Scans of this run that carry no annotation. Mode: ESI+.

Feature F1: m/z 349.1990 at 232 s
[ion at 100.082, 40 | ion at 121.035, 32 | ion at 123.080, 31 | ion at 125.096, 30 | ion at 135.078, 32 | ion at 183.096, 37 | ion at 205.079, 32 | ion at 265.101, 31 | ion at 265.140, 40 | ion at 305.150, 34 | ion at 329.656, 35 | ion at 342.137, 37 | ion at 347.181, 71 | ion at 349.197, 999]

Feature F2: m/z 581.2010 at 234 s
[ion at 125.062, 166 | ion at 151.047, 362 | ion at 153.051, 413 | ion at 266.145, 190 | ion at 323.088, 552 | ion at 327.081, 200 | ion at 352.125, 200 | ion at 355.118, 288 | ion at 355.147, 163 | ion at 385.128, 474 | ion at 387.144, 227 | ion at 579.295, 173 | ion at 579.352, 999 | ion at 581.196, 207]

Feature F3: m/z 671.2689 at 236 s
[ion at 165.083, 25 | ion at 176.079, 16 | ion at 186.069, 19 | ion at 213.076, 21 | ion at 248.117, 16 | ion at 413.123, 24 | ion at 501.805, 17 | ion at 531.708, 23 | ion at 539.162, 17 | ion at 607.845, 17 | ion at 611.250, 22 | ion at 654.253, 19 | ion at 669.274, 20 | ion at 671.267, 999]

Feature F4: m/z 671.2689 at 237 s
[ion at 127.041, 61 | ion at 165.094, 59 | ion at 193.139, 45 | ion at 199.082, 47 | ion at 309.162, 42 | ion at 335.224, 52 | ion at 344.123, 59 | ion at 347.181, 50 | ion at 349.198, 45 | ion at 611.228, 57 | ion at 668.354, 44 | ion at 669.291, 68 | ion at 669.438, 39 | ion at 671.270, 999]

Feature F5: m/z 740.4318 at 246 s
[ion at 161.059, 59 | ion at 167.072, 61 | ion at 184.073, 999 | ion at 191.061, 59 | ion at 271.101, 78 | ion at 387.152, 106 | ion at 405.057, 72 | ion at 415.686, 63 | ion at 595.201, 68 | ion at 649.825, 68 | ion at 689.178, 66 | ion at 723.441, 70 | ion at 738.433, 80 | ion at 740.433, 757]

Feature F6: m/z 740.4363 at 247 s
[ion at 98.982, 82 | ion at 184.074, 999 | ion at 239.101, 89 | ion at 260.113, 84 | ion at 267.121, 95 | ion at 359.147, 82 | ion at 395.251, 77 | ion at 432.166, 77 | ion at 485.663, 112 | ion at 581.157, 95 | ion at 737.337, 112 | ion at 737.429, 140 | ion at 738.419, 130 | ion at 740.435, 797]

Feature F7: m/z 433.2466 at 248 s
[ion at 98.105, 78 | ion at 125.098, 213 | ion at 189.110, 253 | ion at 227.129, 378 | ion at 245.137, 999 | ion at 246.142, 139 | ion at 377.224, 56 | ion at 397.220, 272 | ion at 415.237, 271 | ion at 416.210, 51 | ion at 416.240, 73 | ion at 431.241, 106 | ion at 431.275, 107 | ion at 431.323, 56]

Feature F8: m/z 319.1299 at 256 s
[ion at 107.049, 84 | ion at 111.114, 37 | ion at 135.064, 38 | ion at 137.086, 37 | ion at 143.025, 47 | ion at 176.125, 44 | ion at 213.086, 55 | ion at 263.163, 41 | ion at 267.081, 45 | ion at 269.069, 38 | ion at 303.224, 42 | ion at 317.168, 45 | ion at 317.208, 47 | ion at 319.132, 999]

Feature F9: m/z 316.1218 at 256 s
[ion at 107.050, 999 | ion at 108.052, 100 | ion at 133.062, 166 | ion at 184.072, 58 | ion at 221.070, 52 | ion at 229.054, 136 | ion at 235.030, 70 | ion at 247.063, 425 | ion at 248.063, 79 | ion at 249.065, 81 | ion at 265.075, 471 | ion at 266.077, 118 | ion at 297.154, 136 | ion at 316.118, 228]

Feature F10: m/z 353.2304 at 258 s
[ion at 121.104, 17 | ion at 141.093, 15 | ion at 207.037, 15 | ion at 231.109, 15 | ion at 249.087, 17 | ion at 260.126, 15 | ion at 261.090, 14 | ion at 289.217, 20 | ion at 291.087, 15 | ion at 293.172, 20 | ion at 307.087, 16 | ion at 329.135, 17 | ion at 351.213, 330 | ion at 353.229, 999]

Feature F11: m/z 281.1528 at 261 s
[ion at 107.047, 151 | ion at 109.102, 117 | ion at 131.049, 347 | ion at 132.055, 307 | ion at 133.063, 345 | ion at 185.092, 103 | ion at 197.060, 273 | ion at 199.074, 126 | ion at 211.073, 552 | ion at 213.085, 116 | ion at 225.092, 338 | ion at 239.102, 114 | ion at 279.135, 361 | ion at 281.156, 999]

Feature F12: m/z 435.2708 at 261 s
[ion at 139.075, 72 | ion at 163.075, 70 | ion at 251.161, 57 | ion at 269.173, 105 | ion at 287.096, 63 | ion at 290.171, 72 | ion at 331.089, 76 | ion at 333.163, 80 | ion at 361.095, 65 | ion at 375.214, 63 | ion at 415.203, 67 | ion at 417.224, 84 | ion at 433.256, 369 | ion at 435.274, 999]

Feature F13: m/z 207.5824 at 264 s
[ion at 145.103, 84 | ion at 151.072, 93 | ion at 152.031, 99 | ion at 161.135, 80 | ion at 169.053, 207 | ion at 178.060, 229 | ion at 179.019, 93 | ion at 184.027, 93 | ion at 185.055, 102 | ion at 194.057, 263 | ion at 195.073, 90 | ion at 196.076, 999 | ion at 196.805, 87 | ion at 199.073, 105]

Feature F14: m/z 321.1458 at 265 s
[ion at 83.090, 103 | ion at 135.066, 100 | ion at 150.063, 100 | ion at 151.103, 92 | ion at 155.110, 85 | ion at 159.082, 79 | ion at 180.060, 90 | ion at 185.135, 79 | ion at 265.217, 85 | ion at 303.252, 114 | ion at 310.132, 124 | ion at 319.135, 143 | ion at 319.193, 87 | ion at 321.150, 999]

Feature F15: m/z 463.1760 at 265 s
[ion at 107.050, 506 | ion at 128.115, 129 | ion at 165.065, 126 | ion at 251.094, 135 | ion at 281.150, 190 | ion at 299.092, 999 | ion at 316.130, 119 | ion at 357.132, 197 | ion at 427.280, 155 | ion at 447.278, 122 | ion at 461.211, 164 | ion at 461.251, 158 | ion at 461.284, 342 | ion at 463.178, 158]

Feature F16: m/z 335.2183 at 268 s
[ion at 105.062, 148 | ion at 125.100, 158 | ion at 156.072, 110 | ion at 160.055, 107 | ion at 173.106, 117 | ion at 173.136, 158 | ion at 181.094, 107 | ion at 182.067, 110 | ion at 244.131, 110 | ion at 288.208, 114 | ion at 291.231, 117 | ion at 317.206, 127 | ion at 333.190, 169 | ion at 335.223, 999]

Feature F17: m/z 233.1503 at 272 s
[ion at 99.081, 59 | ion at 154.133, 47 | ion at 155.114, 59 | ion at 162.128, 47 | ion at 170.090, 47 | ion at 177.007, 52 | ion at 177.029, 81 | ion at 192.044, 86 | ion at 218.120, 89 | ion at 220.106, 96 | ion at 222.098, 59 | ion at 223.133, 64 | ion at 228.037, 69 | ion at 233.150, 999]

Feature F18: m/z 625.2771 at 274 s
[ion at 243.939, 27 | ion at 245.936, 33 | ion at 247.934, 24 | ion at 289.943, 21 | ion at 329.956, 21 | ion at 331.952, 23 | ion at 393.969, 31 | ion at 413.977, 25 | ion at 475.992, 30 | ion at 477.988, 39 | ion at 540.006, 103 | ion at 558.018, 45 | ion at 622.029, 999 | ion at 623.033, 241]

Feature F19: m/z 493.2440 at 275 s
[ion at 111.079, 226 | ion at 223.145, 110 | ion at 225.110, 116 | ion at 259.087, 116 | ion at 277.226, 126 | ion at 304.205, 110 | ion at 349.163, 113 | ion at 356.269, 110 | ion at 381.114, 129 | ion at 445.702, 139 | ion at 473.248, 110 | ion at 479.216, 113 | ion at 491.287, 425 | ion at 493.241, 999]

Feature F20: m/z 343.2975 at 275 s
[ion at 117.072, 63 | ion at 135.011, 69 | ion at 147.083, 67 | ion at 169.084, 57 | ion at 183.168, 57 | ion at 240.229, 999 | ion at 241.188, 61 | ion at 241.239, 327 | ion at 243.160, 67 | ion at 249.195, 59 | ion at 279.194, 99 | ion at 309.269, 65 | ion at 341.266, 97 | ion at 343.296, 186]

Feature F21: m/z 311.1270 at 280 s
[ion at 107.049, 334 | ion at 131.048, 83 | ion at 137.063, 112 | ion at 147.042, 238 | ion at 147.082, 89 | ion at 161.061, 131 | ion at 162.065, 155 | ion at 209.109, 105 | ion at 235.079, 104 | ion at 237.115, 177 | ion at 277.121, 128 | ion at 309.149, 999 | ion at 309.199, 139 | ion at 311.129, 195]

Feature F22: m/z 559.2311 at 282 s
[ion at 137.065, 97 | ion at 157.081, 93 | ion at 254.133, 78 | ion at 319.200, 84 | ion at 361.018, 80 | ion at 367.182, 78 | ion at 440.744, 74 | ion at 463.116, 74 | ion at 490.829, 110 | ion at 539.376, 99 | ion at 556.324, 123 | ion at 557.282, 182 | ion at 557.343, 171 | ion at 559.228, 999]

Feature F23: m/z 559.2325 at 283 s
[ion at 83.053, 115 | ion at 133.065, 135 | ion at 227.132, 150 | ion at 267.168, 125 | ion at 293.184, 122 | ion at 320.131, 128 | ion at 441.215, 128 | ion at 500.751, 106 | ion at 505.280, 112 | ion at 523.357, 163 | ion at 539.357, 163 | ion at 556.304, 282 | ion at 556.365, 118 | ion at 559.231, 999]

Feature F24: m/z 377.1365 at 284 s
[ion at 149.011, 74 | ion at 195.121, 113 | ion at 230.116, 82 | ion at 275.140, 56 | ion at 297.142, 64 | ion at 319.149, 75 | ion at 325.158, 56 | ion at 337.146, 67 | ion at 339.292, 75 | ion at 340.118, 58 | ion at 341.227, 56 | ion at 359.209, 63 | ion at 375.217, 85 | ion at 377.135, 999]

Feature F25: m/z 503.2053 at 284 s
[ion at 192.074, 124 | ion at 194.068, 148 | ion at 195.071, 105 | ion at 223.077, 96 | ion at 225.068, 92 | ion at 293.116, 191 | ion at 294.112, 111 | ion at 295.133, 124 | ion at 473.191, 205 | ion at 474.203, 100 | ion at 485.193, 180 | ion at 486.198, 126 | ion at 501.290, 185 | ion at 503.207, 999]

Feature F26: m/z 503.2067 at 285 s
[ion at 179.071, 99 | ion at 251.069, 103 | ion at 265.120, 62 | ion at 293.119, 225 | ion at 294.123, 80 | ion at 441.204, 63 | ion at 453.166, 56 | ion at 473.195, 114 | ion at 485.197, 213 | ion at 486.189, 68 | ion at 500.307, 71 | ion at 501.279, 116 | ion at 501.318, 74 | ion at 503.209, 999]

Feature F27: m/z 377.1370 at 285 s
[ion at 175.979, 100 | ion at 176.071, 85 | ion at 239.136, 79 | ion at 259.090, 76 | ion at 259.124, 112 | ion at 264.171, 85 | ion at 293.130, 85 | ion at 295.128, 97 | ion at 309.114, 112 | ion at 332.117, 82 | ion at 367.709, 106 | ion at 375.212, 318 | ion at 375.244, 124 | ion at 377.137, 999]

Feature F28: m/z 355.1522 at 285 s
[ion at 125.096, 46 | ion at 149.068, 49 | ion at 159.104, 44 | ion at 199.077, 58 | ion at 211.078, 44 | ion at 213.058, 58 | ion at 225.066, 45 | ion at 246.049, 42 | ion at 295.132, 999 | ion at 296.137, 157 | ion at 296.171, 48 | ion at 297.139, 62 | ion at 309.219, 54 | ion at 353.233, 94]

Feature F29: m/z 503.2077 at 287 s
[ion at 177.055, 125 | ion at 191.069, 85 | ion at 209.082, 88 | ion at 235.076, 107 | ion at 293.112, 223 | ion at 349.137, 79 | ion at 387.167, 79 | ion at 453.173, 77 | ion at 485.187, 149 | ion at 485.314, 85 | ion at 486.204, 138 | ion at 501.275, 93 | ion at 501.312, 233 | ion at 503.206, 999]

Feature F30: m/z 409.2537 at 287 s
[ion at 79.060, 64 | ion at 99.055, 78 | ion at 133.101, 73 | ion at 177.002, 82 | ion at 194.072, 64 | ion at 203.142, 64 | ion at 207.102, 71 | ion at 215.052, 101 | ion at 252.204, 71 | ion at 267.078, 66 | ion at 277.216, 64 | ion at 281.070, 71 | ion at 407.247, 158 | ion at 409.254, 999]

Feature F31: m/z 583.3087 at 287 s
[ion at 113.097, 51 | ion at 135.075, 43 | ion at 177.051, 55 | ion at 227.129, 50 | ion at 277.172, 47 | ion at 285.060, 50 | ion at 349.075, 44 | ion at 357.128, 52 | ion at 395.206, 50 | ion at 465.249, 48 | ion at 488.048, 47 | ion at 580.333, 44 | ion at 581.315, 112 | ion at 583.307, 999]

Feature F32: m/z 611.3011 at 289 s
[ion at 178.130, 136 | ion at 295.129, 185 | ion at 385.182, 269 | ion at 557.272, 376 | ion at 558.270, 138 | ion at 573.389, 133 | ion at 575.281, 999 | ion at 576.288, 531 | ion at 577.291, 202 | ion at 593.293, 241 | ion at 595.302, 191 | ion at 608.345, 191 | ion at 609.286, 238 | ion at 609.323, 252]

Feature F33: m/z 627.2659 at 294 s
[ion at 190.052, 95 | ion at 227.126, 112 | ion at 245.070, 171 | ion at 439.158, 107 | ion at 454.191, 105 | ion at 560.024, 90 | ion at 622.051, 100 | ion at 623.033, 158 | ion at 624.030, 999 | ion at 624.304, 183 | ion at 624.354, 102 | ion at 625.036, 246 | ion at 625.345, 224 | ion at 627.259, 200]

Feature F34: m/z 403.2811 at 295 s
[ion at 132.089, 61 | ion at 149.059, 107 | ion at 166.078, 61 | ion at 194.208, 73 | ion at 307.742, 77 | ion at 309.245, 69 | ion at 312.114, 71 | ion at 320.013, 88 | ion at 355.096, 67 | ion at 373.062, 73 | ion at 387.255, 103 | ion at 401.211, 145 | ion at 401.258, 186 | ion at 403.284, 999]

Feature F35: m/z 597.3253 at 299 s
[ion at 173.131, 38 | ion at 197.080, 40 | ion at 256.116, 45 | ion at 299.160, 46 | ion at 315.138, 43 | ion at 329.132, 48 | ion at 409.217, 101 | ion at 410.248, 39 | ion at 419.204, 39 | ion at 437.216, 105 | ion at 525.859, 38 | ion at 595.280, 38 | ion at 595.340, 240 | ion at 597.328, 999]

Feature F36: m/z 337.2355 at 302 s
[ion at 156.044, 63 | ion at 159.106, 58 | ion at 163.108, 54 | ion at 178.059, 99 | ion at 184.070, 54 | ion at 191.108, 56 | ion at 193.087, 60 | ion at 196.124, 63 | ion at 209.055, 65 | ion at 226.088, 60 | ion at 252.165, 51 | ion at 265.064, 51 | ion at 335.214, 320 | ion at 337.234, 999]

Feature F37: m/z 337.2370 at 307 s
[ion at 121.096, 29 | ion at 151.098, 35 | ion at 178.058, 30 | ion at 195.098, 28 | ion at 198.083, 38 | ion at 210.108, 30 | ion at 235.117, 26 | ion at 273.198, 28 | ion at 292.008, 37 | ion at 293.181, 33 | ion at 295.139, 29 | ion at 301.215, 35 | ion at 335.219, 999 | ion at 337.233, 998]

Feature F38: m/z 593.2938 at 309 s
[ion at 133.065, 156 | ion at 187.111, 165 | ion at 208.086, 149 | ion at 234.068, 149 | ion at 247.058, 187 | ion at 311.124, 171 | ion at 575.281, 999 | ion at 576.283, 654 | ion at 577.291, 330 | ion at 590.375, 162 | ion at 591.271, 246 | ion at 591.298, 373 | ion at 591.370, 209 | ion at 593.294, 868]

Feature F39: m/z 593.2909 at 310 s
[ion at 211.073, 111 | ion at 223.072, 155 | ion at 279.138, 128 | ion at 293.123, 150 | ion at 295.126, 145 | ion at 311.126, 182 | ion at 575.281, 999 | ion at 576.289, 294 | ion at 577.286, 136 | ion at 590.354, 106 | ion at 591.286, 172 | ion at 591.326, 185 | ion at 591.360, 128 | ion at 593.284, 525]

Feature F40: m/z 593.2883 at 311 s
[ion at 107.048, 103 | ion at 211.074, 275 | ion at 223.083, 112 | ion at 239.071, 156 | ion at 265.089, 101 | ion at 279.147, 99 | ion at 573.262, 112 | ion at 575.281, 999 | ion at 575.334, 160 | ion at 576.280, 402 | ion at 577.297, 147 | ion at 591.307, 248 | ion at 591.371, 167 | ion at 593.292, 927]

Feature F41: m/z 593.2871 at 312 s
[ion at 221.095, 262 | ion at 223.078, 233 | ion at 239.058, 246 | ion at 277.110, 287 | ion at 307.177, 201 | ion at 311.132, 299 | ion at 317.172, 266 | ion at 319.144, 205 | ion at 335.219, 221 | ion at 575.285, 966 | ion at 576.284, 602 | ion at 591.260, 250 | ion at 591.312, 397 | ion at 593.282, 999]

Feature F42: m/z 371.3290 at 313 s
[ion at 101.059, 76 | ion at 121.100, 120 | ion at 228.909, 108 | ion at 231.208, 73 | ion at 233.155, 73 | ion at 256.156, 88 | ion at 268.264, 999 | ion at 269.268, 135 | ion at 285.184, 73 | ion at 287.008, 93 | ion at 291.054, 76 | ion at 328.147, 93 | ion at 369.302, 83 | ion at 371.332, 83]

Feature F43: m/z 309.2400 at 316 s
[ion at 83.086, 51 | ion at 99.082, 66 | ion at 107.084, 42 | ion at 109.104, 44 | ion at 121.075, 41 | ion at 125.097, 51 | ion at 189.109, 39 | ion at 257.152, 39 | ion at 273.183, 56 | ion at 292.195, 43 | ion at 293.212, 178 | ion at 307.185, 112 | ion at 307.229, 96 | ion at 309.240, 999]

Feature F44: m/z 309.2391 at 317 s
[ion at 79.059, 127 | ion at 94.073, 89 | ion at 135.116, 86 | ion at 145.094, 144 | ion at 165.089, 96 | ion at 171.118, 103 | ion at 203.063, 106 | ion at 223.129, 96 | ion at 229.198, 181 | ion at 232.142, 113 | ion at 293.211, 246 | ion at 298.122, 110 | ion at 299.167, 89 | ion at 309.240, 999]

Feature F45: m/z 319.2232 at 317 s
[ion at 93.072, 180 | ion at 97.102, 275 | ion at 98.105, 168 | ion at 107.084, 165 | ion at 133.102, 138 | ion at 141.130, 123 | ion at 165.168, 159 | ion at 169.135, 141 | ion at 215.147, 126 | ion at 245.226, 248 | ion at 282.245, 129 | ion at 299.257, 141 | ion at 317.213, 287 | ion at 319.224, 999]

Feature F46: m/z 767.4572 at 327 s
[ion at 131.085, 105 | ion at 348.991, 134 | ion at 455.280, 128 | ion at 457.309, 112 | ion at 463.169, 102 | ion at 477.677, 128 | ion at 509.330, 198 | ion at 511.362, 191 | ion at 548.272, 124 | ion at 579.348, 109 | ion at 594.285, 105 | ion at 764.446, 150 | ion at 765.447, 195 | ion at 767.456, 999]

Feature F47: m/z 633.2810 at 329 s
[ion at 187.111, 129 | ion at 227.147, 78 | ion at 292.227, 91 | ion at 315.195, 276 | ion at 316.201, 154 | ion at 317.201, 76 | ion at 319.223, 190 | ion at 333.208, 131 | ion at 337.231, 76 | ion at 595.364, 89 | ion at 616.276, 103 | ion at 631.269, 291 | ion at 631.343, 143 | ion at 633.282, 999]

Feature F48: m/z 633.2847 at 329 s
[ion at 193.126, 64 | ion at 213.127, 63 | ion at 292.222, 67 | ion at 315.195, 159 | ion at 316.202, 95 | ion at 317.205, 103 | ion at 320.135, 94 | ion at 321.143, 88 | ion at 324.099, 64 | ion at 337.226, 80 | ion at 631.268, 153 | ion at 631.352, 70 | ion at 631.412, 115 | ion at 633.281, 999]

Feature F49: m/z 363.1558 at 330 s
[ion at 137.090, 30 | ion at 181.105, 33 | ion at 185.068, 38 | ion at 205.127, 30 | ion at 265.079, 30 | ion at 273.229, 29 | ion at 319.172, 47 | ion at 334.135, 87 | ion at 339.183, 31 | ion at 343.135, 76 | ion at 344.135, 39 | ion at 349.201, 45 | ion at 361.238, 128 | ion at 363.157, 999]

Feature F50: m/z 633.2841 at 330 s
[ion at 139.040, 62 | ion at 149.098, 58 | ion at 185.130, 58 | ion at 187.111, 61 | ion at 201.128, 62 | ion at 247.081, 71 | ion at 315.194, 138 | ion at 320.137, 83 | ion at 561.303, 57 | ion at 630.415, 64 | ion at 631.271, 169 | ion at 631.348, 53 | ion at 631.441, 58 | ion at 633.281, 999]

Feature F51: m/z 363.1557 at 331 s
[ion at 197.139, 58 | ion at 203.971, 60 | ion at 217.195, 60 | ion at 273.222, 86 | ion at 278.090, 65 | ion at 287.161, 56 | ion at 299.163, 70 | ion at 316.122, 58 | ion at 317.211, 80 | ion at 326.142, 56 | ion at 330.196, 66 | ion at 343.134, 110 | ion at 361.231, 123 | ion at 363.154, 999]

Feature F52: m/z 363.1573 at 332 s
[ion at 183.096, 58 | ion at 184.093, 60 | ion at 187.030, 60 | ion at 225.088, 94 | ion at 237.025, 64 | ion at 299.200, 70 | ion at 323.171, 66 | ion at 326.152, 70 | ion at 343.146, 74 | ion at 343.655, 98 | ion at 345.242, 82 | ion at 361.196, 108 | ion at 361.248, 142 | ion at 363.157, 999]

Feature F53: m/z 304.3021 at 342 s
[ion at 85.061, 70 | ion at 91.057, 148 | ion at 111.045, 70 | ion at 149.145, 86 | ion at 199.026, 91 | ion at 211.115, 73 | ion at 212.239, 128 | ion at 261.138, 65 | ion at 266.171, 65 | ion at 268.151, 63 | ion at 283.140, 65 | ion at 285.301, 65 | ion at 295.154, 96 | ion at 304.300, 999]

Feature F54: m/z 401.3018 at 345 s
[ion at 133.096, 93 | ion at 136.121, 74 | ion at 143.086, 72 | ion at 158.105, 95 | ion at 159.111, 68 | ion at 165.127, 72 | ion at 253.209, 82 | ion at 279.230, 78 | ion at 326.690, 93 | ion at 371.229, 74 | ion at 383.297, 66 | ion at 399.267, 108 | ion at 399.318, 138 | ion at 401.302, 999]

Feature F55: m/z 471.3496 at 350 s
[ion at 109.067, 93 | ion at 133.101, 107 | ion at 145.064, 112 | ion at 171.115, 115 | ion at 175.148, 183 | ion at 195.125, 99 | ion at 205.157, 134 | ion at 227.188, 101 | ion at 417.324, 110 | ion at 429.350, 112 | ion at 455.313, 148 | ion at 464.184, 104 | ion at 469.331, 118 | ion at 471.345, 999]

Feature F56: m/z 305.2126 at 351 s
[ion at 91.050, 734 | ion at 133.116, 411 | ion at 143.097, 500 | ion at 191.138, 367 | ion at 193.124, 514 | ion at 212.234, 999 | ion at 212.256, 529 | ion at 215.143, 382 | ion at 245.144, 470 | ion at 256.773, 411 | ion at 264.065, 661 | ion at 288.274, 470 | ion at 289.258, 382 | ion at 303.198, 603]

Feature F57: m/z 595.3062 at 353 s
[ion at 211.078, 193 | ion at 223.072, 151 | ion at 251.138, 207 | ion at 253.086, 147 | ion at 279.137, 512 | ion at 295.134, 503 | ion at 385.180, 238 | ion at 559.282, 579 | ion at 560.288, 333 | ion at 577.296, 999 | ion at 578.302, 256 | ion at 579.307, 273 | ion at 593.322, 180 | ion at 593.361, 202]

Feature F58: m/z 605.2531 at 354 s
[ion at 173.096, 191 | ion at 179.088, 201 | ion at 259.153, 169 | ion at 293.118, 253 | ion at 335.213, 282 | ion at 336.226, 149 | ion at 407.331, 182 | ion at 425.339, 999 | ion at 426.344, 370 | ion at 427.350, 195 | ion at 443.358, 156 | ion at 587.239, 201 | ion at 603.349, 240 | ion at 605.254, 801]

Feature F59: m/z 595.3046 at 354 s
[ion at 223.073, 324 | ion at 227.074, 188 | ion at 253.089, 186 | ion at 279.140, 788 | ion at 295.134, 814 | ion at 296.139, 168 | ion at 383.163, 233 | ion at 401.182, 162 | ion at 557.266, 231 | ion at 559.280, 999 | ion at 560.289, 737 | ion at 575.276, 272 | ion at 577.295, 993 | ion at 578.299, 571]

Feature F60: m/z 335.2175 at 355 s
[ion at 93.032, 55 | ion at 107.067, 53 | ion at 127.055, 69 | ion at 130.082, 62 | ion at 140.113, 78 | ion at 145.093, 69 | ion at 216.016, 67 | ion at 232.090, 75 | ion at 311.675, 69 | ion at 315.272, 55 | ion at 333.153, 104 | ion at 333.236, 67 | ion at 333.277, 55 | ion at 335.216, 999]

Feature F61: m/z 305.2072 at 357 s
[ion at 111.084, 58 | ion at 128.121, 53 | ion at 141.092, 56 | ion at 142.081, 58 | ion at 167.104, 102 | ion at 211.090, 58 | ion at 217.082, 60 | ion at 219.175, 71 | ion at 230.153, 53 | ion at 243.100, 56 | ion at 288.204, 82 | ion at 294.138, 56 | ion at 294.681, 58 | ion at 305.209, 999]

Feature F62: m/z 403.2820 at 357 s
[ion at 135.118, 94 | ion at 137.094, 87 | ion at 149.008, 92 | ion at 197.050, 81 | ion at 200.110, 92 | ion at 315.228, 94 | ion at 334.236, 87 | ion at 380.182, 84 | ion at 380.226, 87 | ion at 387.260, 87 | ion at 387.328, 84 | ion at 401.260, 97 | ion at 401.301, 301 | ion at 403.282, 999]

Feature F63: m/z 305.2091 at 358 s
[ion at 105.071, 75 | ion at 133.061, 81 | ion at 137.104, 95 | ion at 140.986, 70 | ion at 147.009, 92 | ion at 161.130, 106 | ion at 221.147, 100 | ion at 223.103, 78 | ion at 260.134, 98 | ion at 272.113, 106 | ion at 286.685, 114 | ion at 295.153, 73 | ion at 297.193, 73 | ion at 305.209, 999]

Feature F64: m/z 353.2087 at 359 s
[ion at 83.043, 145 | ion at 91.054, 91 | ion at 95.085, 187 | ion at 165.126, 111 | ion at 235.220, 97 | ion at 317.246, 97 | ion at 321.243, 136 | ion at 333.283, 201 | ion at 335.217, 150 | ion at 335.296, 182 | ion at 345.195, 91 | ion at 351.254, 139 | ion at 351.290, 176 | ion at 353.210, 999]

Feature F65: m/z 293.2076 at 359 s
[ion at 81.032, 87 | ion at 93.071, 87 | ion at 107.083, 115 | ion at 151.110, 157 | ion at 193.124, 94 | ion at 220.145, 89 | ion at 227.062, 76 | ion at 231.209, 142 | ion at 232.041, 81 | ion at 241.146, 100 | ion at 276.238, 121 | ion at 277.215, 359 | ion at 291.225, 87 | ion at 293.207, 999]

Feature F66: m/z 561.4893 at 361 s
[ion at 81.071, 89 | ion at 263.143, 96 | ion at 265.142, 105 | ion at 275.093, 109 | ion at 281.174, 99 | ion at 319.191, 105 | ion at 321.223, 118 | ion at 335.217, 118 | ion at 430.745, 118 | ion at 449.307, 93 | ion at 481.469, 118 | ion at 541.383, 124 | ion at 559.311, 137 | ion at 561.492, 999]

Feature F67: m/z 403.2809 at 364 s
[ion at 135.119, 65 | ion at 161.137, 90 | ion at 175.115, 106 | ion at 178.067, 74 | ion at 185.131, 74 | ion at 228.171, 78 | ion at 283.259, 129 | ion at 300.193, 74 | ion at 327.190, 115 | ion at 342.198, 67 | ion at 343.716, 72 | ion at 359.654, 81 | ion at 401.278, 145 | ion at 403.282, 999]

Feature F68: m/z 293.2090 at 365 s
[ion at 85.066, 66 | ion at 93.071, 69 | ion at 95.080, 64 | ion at 145.092, 61 | ion at 193.100, 59 | ion at 206.190, 64 | ion at 227.048, 61 | ion at 231.221, 56 | ion at 234.145, 95 | ion at 252.170, 71 | ion at 274.170, 81 | ion at 277.221, 61 | ion at 291.702, 61 | ion at 293.208, 999]

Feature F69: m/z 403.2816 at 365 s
[ion at 110.104, 48 | ion at 123.118, 61 | ion at 157.106, 73 | ion at 240.114, 46 | ion at 254.148, 45 | ion at 283.267, 112 | ion at 284.273, 51 | ion at 285.189, 57 | ion at 327.172, 48 | ion at 340.025, 52 | ion at 369.267, 43 | ion at 381.125, 46 | ion at 401.284, 49 | ion at 403.280, 999]

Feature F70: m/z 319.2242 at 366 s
[ion at 95.085, 90 | ion at 113.110, 127 | ion at 119.084, 84 | ion at 155.109, 78 | ion at 165.071, 96 | ion at 203.180, 87 | ion at 230.155, 90 | ion at 233.067, 78 | ion at 257.003, 93 | ion at 287.859, 113 | ion at 301.282, 84 | ion at 317.201, 142 | ion at 317.247, 110 | ion at 319.221, 999]

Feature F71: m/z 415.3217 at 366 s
[ion at 135.118, 175 | ion at 163.111, 143 | ion at 191.181, 137 | ion at 218.168, 108 | ion at 233.163, 156 | ion at 284.197, 108 | ion at 293.216, 108 | ion at 316.197, 121 | ion at 379.335, 210 | ion at 380.298, 115 | ion at 399.310, 124 | ion at 413.256, 153 | ion at 413.334, 162 | ion at 415.326, 999]

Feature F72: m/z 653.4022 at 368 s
[ion at 81.070, 123 | ion at 184.075, 147 | ion at 357.208, 93 | ion at 421.363, 67 | ion at 427.761, 85 | ion at 567.719, 71 | ion at 573.268, 119 | ion at 591.274, 137 | ion at 634.419, 128 | ion at 635.378, 69 | ion at 637.385, 93 | ion at 650.401, 165 | ion at 651.422, 160 | ion at 653.398, 999]

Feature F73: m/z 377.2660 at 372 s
[ion at 127.070, 47 | ion at 154.064, 53 | ion at 173.144, 53 | ion at 195.132, 55 | ion at 231.023, 50 | ion at 319.219, 49 | ion at 322.241, 50 | ion at 325.860, 55 | ion at 339.255, 45 | ion at 350.285, 53 | ion at 356.189, 53 | ion at 371.218, 55 | ion at 375.255, 108 | ion at 377.265, 999]

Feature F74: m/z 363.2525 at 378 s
[ion at 109.106, 57 | ion at 131.085, 54 | ion at 146.102, 52 | ion at 147.112, 69 | ion at 185.134, 65 | ion at 255.144, 92 | ion at 305.175, 69 | ion at 331.680, 59 | ion at 341.209, 138 | ion at 343.261, 82 | ion at 350.654, 61 | ion at 361.221, 124 | ion at 361.249, 168 | ion at 363.248, 999]

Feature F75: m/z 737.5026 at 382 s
[ion at 125.077, 101 | ion at 135.115, 93 | ion at 184.073, 419 | ion at 283.020, 101 | ion at 405.296, 152 | ion at 475.344, 101 | ion at 519.329, 93 | ion at 617.482, 129 | ion at 710.306, 96 | ion at 734.467, 118 | ion at 735.258, 124 | ion at 735.311, 110 | ion at 735.406, 439 | ion at 737.496, 999]

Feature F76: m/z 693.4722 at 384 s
[ion at 177.136, 162 | ion at 184.070, 439 | ion at 231.126, 127 | ion at 265.188, 111 | ion at 282.288, 105 | ion at 304.117, 108 | ion at 393.301, 156 | ion at 397.269, 175 | ion at 520.370, 105 | ion at 684.979, 111 | ion at 690.455, 140 | ion at 691.375, 239 | ion at 691.421, 127 | ion at 693.470, 999]

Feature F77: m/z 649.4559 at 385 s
[ion at 121.104, 117 | ion at 184.070, 84 | ion at 286.125, 73 | ion at 303.133, 81 | ion at 321.227, 101 | ion at 322.241, 103 | ion at 349.278, 198 | ion at 351.311, 77 | ion at 429.774, 112 | ion at 435.211, 81 | ion at 456.315, 75 | ion at 647.348, 205 | ion at 647.416, 365 | ion at 649.454, 999]

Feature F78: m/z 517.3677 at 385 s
[ion at 107.087, 48 | ion at 175.085, 45 | ion at 184.071, 31 | ion at 220.110, 34 | ion at 222.075, 38 | ion at 231.214, 31 | ion at 245.142, 43 | ion at 387.260, 42 | ion at 477.301, 35 | ion at 477.335, 32 | ion at 501.357, 34 | ion at 514.369, 69 | ion at 515.369, 334 | ion at 517.370, 999]

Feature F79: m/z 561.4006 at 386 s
[ion at 89.061, 55 | ion at 109.102, 49 | ion at 231.146, 58 | ion at 265.039, 52 | ion at 293.211, 272 | ion at 356.129, 51 | ion at 395.330, 69 | ion at 399.365, 96 | ion at 489.272, 54 | ion at 558.411, 66 | ion at 559.286, 106 | ion at 559.365, 88 | ion at 559.403, 88 | ion at 561.398, 999]

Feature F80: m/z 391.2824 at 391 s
[ion at 112.030, 38 | ion at 130.082, 34 | ion at 149.132, 33 | ion at 166.171, 39 | ion at 173.024, 45 | ion at 187.154, 34 | ion at 207.086, 41 | ion at 218.132, 33 | ion at 360.268, 46 | ion at 363.294, 35 | ion at 375.252, 48 | ion at 389.262, 68 | ion at 389.309, 51 | ion at 391.281, 999]

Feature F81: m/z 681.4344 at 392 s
[ion at 124.990, 42 | ion at 181.984, 34 | ion at 184.080, 42 | ion at 203.178, 31 | ion at 211.120, 31 | ion at 220.117, 29 | ion at 239.168, 32 | ion at 321.240, 35 | ion at 426.339, 31 | ion at 459.201, 30 | ion at 628.617, 35 | ion at 678.416, 58 | ion at 679.436, 97 | ion at 681.432, 999]

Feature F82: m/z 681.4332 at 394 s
[ion at 107.080, 44 | ion at 171.113, 37 | ion at 184.072, 47 | ion at 225.104, 34 | ion at 379.285, 54 | ion at 379.318, 31 | ion at 409.351, 33 | ion at 493.331, 36 | ion at 559.292, 31 | ion at 663.411, 32 | ion at 678.380, 52 | ion at 678.477, 81 | ion at 679.427, 99 | ion at 681.437, 999]

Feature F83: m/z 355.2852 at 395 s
[ion at 77.008, 48 | ion at 119.087, 99 | ion at 135.120, 60 | ion at 143.097, 53 | ion at 227.067, 70 | ion at 301.238, 77 | ion at 309.321, 51 | ion at 319.256, 77 | ion at 319.279, 53 | ion at 320.257, 58 | ion at 324.108, 58 | ion at 336.706, 61 | ion at 340.337, 56 | ion at 355.281, 999]

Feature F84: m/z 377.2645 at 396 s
[ion at 89.059, 885 | ion at 109.081, 400 | ion at 133.104, 400 | ion at 149.135, 600 | ion at 191.171, 571 | ion at 195.117, 999 | ion at 196.124, 385 | ion at 203.188, 485 | ion at 233.202, 443 | ion at 353.237, 428 | ion at 357.278, 714 | ion at 361.312, 885 | ion at 363.282, 400 | ion at 375.256, 628]

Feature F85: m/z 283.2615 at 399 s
[ion at 81.072, 660 | ion at 83.088, 660 | ion at 115.109, 892 | ion at 123.116, 678 | ion at 125.138, 428 | ion at 135.120, 749 | ion at 137.132, 446 | ion at 163.135, 606 | ion at 171.134, 446 | ion at 223.245, 482 | ion at 248.245, 500 | ion at 265.068, 464 | ion at 267.260, 999 | ion at 283.261, 820]

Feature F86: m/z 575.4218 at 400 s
[ion at 109.063, 147 | ion at 147.114, 194 | ion at 149.136, 167 | ion at 159.085, 127 | ion at 395.364, 491 | ion at 413.347, 244 | ion at 413.380, 999 | ion at 414.381, 197 | ion at 426.741, 147 | ion at 538.330, 127 | ion at 557.349, 140 | ion at 572.404, 180 | ion at 573.311, 140 | ion at 573.387, 398]

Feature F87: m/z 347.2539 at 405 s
[ion at 93.069, 75 | ion at 107.066, 77 | ion at 157.092, 62 | ion at 159.125, 59 | ion at 165.027, 65 | ion at 173.096, 77 | ion at 181.155, 62 | ion at 233.158, 59 | ion at 263.078, 59 | ion at 284.159, 59 | ion at 339.226, 181 | ion at 345.220, 124 | ion at 345.276, 62 | ion at 347.253, 999]

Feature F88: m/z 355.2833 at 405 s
[ion at 83.085, 34 | ion at 85.103, 72 | ion at 95.085, 62 | ion at 121.102, 48 | ion at 133.101, 35 | ion at 137.132, 36 | ion at 183.121, 37 | ion at 263.237, 54 | ion at 291.266, 35 | ion at 335.297, 77 | ion at 337.271, 69 | ion at 337.300, 52 | ion at 353.352, 42 | ion at 355.281, 999]

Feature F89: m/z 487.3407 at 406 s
[ion at 111.118, 35 | ion at 183.115, 37 | ion at 423.326, 167 | ion at 427.323, 45 | ion at 439.324, 64 | ion at 440.322, 57 | ion at 441.337, 95 | ion at 442.346, 39 | ion at 469.330, 999 | ion at 470.338, 387 | ion at 471.320, 74 | ion at 484.342, 38 | ion at 484.370, 39 | ion at 485.325, 244]

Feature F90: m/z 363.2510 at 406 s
[ion at 107.080, 53 | ion at 119.085, 44 | ion at 131.090, 44 | ion at 159.111, 53 | ion at 163.150, 44 | ion at 243.240, 67 | ion at 251.031, 53 | ion at 259.145, 48 | ion at 277.110, 67 | ion at 301.334, 61 | ion at 321.235, 65 | ion at 341.201, 52 | ion at 361.266, 113 | ion at 363.252, 999]

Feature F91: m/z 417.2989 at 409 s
[ion at 97.099, 47 | ion at 109.102, 46 | ion at 147.116, 53 | ion at 149.094, 57 | ion at 161.132, 54 | ion at 163.147, 52 | ion at 201.160, 47 | ion at 202.165, 52 | ion at 285.252, 47 | ion at 397.311, 70 | ion at 399.306, 64 | ion at 415.277, 90 | ion at 415.311, 107 | ion at 417.299, 999]
